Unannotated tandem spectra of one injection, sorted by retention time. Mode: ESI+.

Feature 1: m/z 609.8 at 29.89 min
{"mz_values": [238.2, 266.9, 268.8, 280.9, 284.7, 297.9, 298.5, 354.8, 370.7, 372.3, 386.4, 414.6, 488.7, 576.7, 609.8], "intensity_values": [0.03, 0.03, 0.03, 0.01, 0.14, 0.01, 0.13, 1.00, 0.10, 0.05, 0.08, 0.01, 0.02, 0.06, 0.04]}

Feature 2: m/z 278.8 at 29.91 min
{"mz_values": [85.8, 100.6, 135.9, 138.7, 148.8, 162.7, 166.6, 204.5, 210.0, 214.8, 222.7, 224.7, 233.1, 243.1, 251.1, 260.0, 260.9, 279.0], "intensity_values": [0.06, 0.05, 0.03, 0.05, 0.55, 0.03, 0.83, 0.26, 0.03, 0.03, 0.04, 0.04, 0.06, 0.16, 0.04, 0.18, 0.11, 1.00]}

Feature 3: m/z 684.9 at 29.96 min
{"mz_values": [220.8, 238.4, 294.8, 298.6, 354.8, 355.7, 358.4, 359.3, 371.9, 382.8, 419.6, 428.8, 429.8, 444.8, 447.1, 460.5, 461.3, 684.7], "intensity_values": [0.02, 0.03, 0.02, 0.02, 0.09, 0.05, 0.21, 0.11, 0.04, 0.02, 0.02, 1.00, 0.36, 0.04, 0.02, 0.05, 0.02, 0.02]}

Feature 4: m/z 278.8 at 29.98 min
{"mz_values": [107.2, 138.6, 148.8, 166.6, 176.5, 181.9, 193.9, 194.6, 204.6, 221.0, 222.9, 242.9, 250.9, 259.7, 260.8, 268.7, 278.9], "intensity_values": [0.06, 0.05, 0.84, 0.87, 0.03, 0.03, 0.01, 0.03, 0.59, 0.04, 0.06, 0.09, 0.09, 0.12, 0.45, 0.08, 1.00]}

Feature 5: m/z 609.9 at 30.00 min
{"mz_values": [238.5, 267.0, 280.8, 282.5, 284.6, 297.9, 298.6, 354.8, 370.6, 372.2, 385.8, 386.5, 414.8, 488.7, 576.6, 592.6, 609.7], "intensity_values": [0.04, 0.02, 0.01, 0.01, 0.14, 0.01, 0.10, 1.00, 0.07, 0.08, 0.04, 0.04, 0.03, 0.02, 0.04, 0.03, 0.05]}

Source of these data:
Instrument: LCQ Advantage
Preparation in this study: Culture extracts fractionated into seven fractions (A-G), each run in triplicate; LC-MS/MS on an LCQ Advantage ion trap.
Treatment: taurolithocholic acid (TLCA)
Run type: medium control
Study: Biofilm inhibitor taurolithocholic acid alters colony morphology, specialized metabolism, and virulence of Pseudomonas aeruginosa
